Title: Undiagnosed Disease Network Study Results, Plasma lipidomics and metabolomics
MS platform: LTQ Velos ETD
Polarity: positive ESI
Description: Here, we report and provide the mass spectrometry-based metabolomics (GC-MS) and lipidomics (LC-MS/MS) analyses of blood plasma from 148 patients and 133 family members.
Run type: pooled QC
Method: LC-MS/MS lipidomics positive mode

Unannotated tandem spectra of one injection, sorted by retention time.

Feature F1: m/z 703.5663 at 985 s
m/z;height
685.5775;12
684.6135;6
186.0357;9
185.0373;27
184.0442;100

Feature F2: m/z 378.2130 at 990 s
m/z;height
368.8374;28
361.1549;84
360.2215;100
318.2678;29
248.1790;36
157.1610;43
115.1498;52
113.0488;38
99.1327;49
97.0915;47

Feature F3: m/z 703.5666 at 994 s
m/z;height
685.6045;13
684.6177;4
186.0809;9
185.0305;28
184.0290;100

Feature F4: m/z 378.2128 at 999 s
m/z;height
361.1791;85
360.2497;100
318.2422;35
248.1046;37
157.1329;40
115.0461;48
113.0483;45
101.0435;28
99.1208;45
97.0900;39

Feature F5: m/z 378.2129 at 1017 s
m/z;height
361.1742;88
360.2578;100
318.2548;52
248.1386;27
157.0624;49
115.1328;29
113.1253;39
111.1364;28
101.0396;41
99.0836;44

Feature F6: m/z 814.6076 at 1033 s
m/z;height
755.4601;7
631.4700;66
609.4849;13
555.5558;4
364.1435;5
185.9540;4
185.0758;5
184.0735;100
169.7962;5
146.9819;24

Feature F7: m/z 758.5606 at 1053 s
m/z;height
699.6226;1
186.0281;10
185.0470;25
184.0472;100

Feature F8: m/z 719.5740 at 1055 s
m/z;height
701.5907;17
595.4976;12
185.0285;1
184.0320;100

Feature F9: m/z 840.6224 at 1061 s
m/z;height
822.6666;3
805.6248;3
804.6752;3
782.6715;100
781.6067;21
780.6479;7
657.4132;10
655.6750;19
654.7630;3
502.3986;5

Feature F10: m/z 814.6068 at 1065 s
m/z;height
756.6509;100
755.7621;4
674.6427;2
673.6707;13
672.7336;3
629.6191;42
628.6177;6
627.6295;4
503.2715;2
502.3250;4

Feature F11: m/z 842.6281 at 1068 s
m/z;height
825.6843;12
824.5497;16
805.7246;25
804.5748;100
784.6511;53
783.5964;27
782.7922;14
756.6572;9
659.5073;8
502.3582;9

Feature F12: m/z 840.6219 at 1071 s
m/z;height
782.6976;100
781.6650;22
780.7407;3
752.8882;2
740.8351;4
657.6163;4
655.6948;13
654.7253;3
502.2855;6
341.2747;3

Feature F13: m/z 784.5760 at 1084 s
m/z;height
784.5667;4
725.4417;14
724.5139;11
723.5345;1
521.3249;1
185.9966;4
185.0509;18
184.0343;100

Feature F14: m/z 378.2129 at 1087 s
m/z;height
361.2351;90
360.1974;100
343.3527;28
318.2827;32
157.1120;39
141.1497;34
123.1269;39
115.0982;50
99.0542;58
97.1089;32

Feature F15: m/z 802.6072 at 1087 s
m/z;height
720.4557;5
683.4518;6
619.4646;31
618.5220;11
503.2909;6
444.2196;20
192.0036;17
185.0770;10
184.0736;100
146.9819;14

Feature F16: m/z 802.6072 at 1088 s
m/z;height
785.7114;7
784.7149;9
767.5914;5
759.4964;6
744.6016;71
743.5407;100
742.6202;22
731.5483;10
619.5551;11
184.0257;11

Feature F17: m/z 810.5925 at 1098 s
m/z;height
187.0815;1
186.0780;12
185.0772;23
184.0737;100
125.0000;5
98.9841;1

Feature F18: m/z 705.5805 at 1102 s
m/z;height
186.0779;11
185.0770;27
184.0735;100
124.9998;2

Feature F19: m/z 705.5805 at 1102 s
m/z;height
687.6409;12
686.6489;5
186.0708;11
185.0610;30
184.0609;100

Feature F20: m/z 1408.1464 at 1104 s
m/z;height
888.6693;19
887.6886;84
886.7101;60
718.6464;4
717.6266;4
705.5918;19
704.5967;100
703.6554;86
686.6371;3
685.6122;2

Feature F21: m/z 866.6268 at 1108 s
m/z;height
849.9175;2
848.7803;13
829.6142;3
828.7381;11
811.7672;1
808.7473;100
807.6548;16
726.7275;2
683.6174;3
681.6743;2

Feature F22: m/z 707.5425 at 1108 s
m/z;height
689.6338;5
688.8962;1
187.0748;5
186.0398;17
185.0518;25
184.0597;100

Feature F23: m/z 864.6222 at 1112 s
m/z;height
846.7106;28
827.2726;2
806.6937;93
805.6084;6
733.6199;100
732.6861;23
540.5227;5
522.6393;6
521.6747;5
520.6650;2

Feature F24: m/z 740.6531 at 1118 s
m/z;height
722.7060;15
721.6056;1
710.8438;15
681.6104;2
599.4774;5
186.0155;8
185.0298;25
184.0729;100

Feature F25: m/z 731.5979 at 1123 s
m/z;height
186.0778;11
185.0771;25
184.0735;100
125.0002;2

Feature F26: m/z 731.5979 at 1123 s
m/z;height
713.6906;20
682.2693;1
654.6637;2
186.0951;10
185.0371;29
184.0367;100
166.0544;1

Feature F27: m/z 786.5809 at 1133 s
m/z;height
645.4857;7
623.5042;2
188.0823;1
187.0814;7
186.0779;40
185.0772;40
184.0736;100
164.0088;1
125.0000;5
120.9664;1

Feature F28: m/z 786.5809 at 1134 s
m/z;height
743.5652;37
663.6765;3
645.6129;29
603.3097;1
499.5054;2
187.0605;7
186.0723;33
185.0552;40
184.0844;100

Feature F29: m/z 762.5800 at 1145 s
m/z;height
188.0817;1
187.0814;10
186.0780;47
185.0772;45
184.0736;100
127.0042;2
125.0000;5

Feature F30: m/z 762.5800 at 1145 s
m/z;height
499.3750;1
188.1365;2
187.0757;12
186.0498;51
185.0306;45
184.0796;100
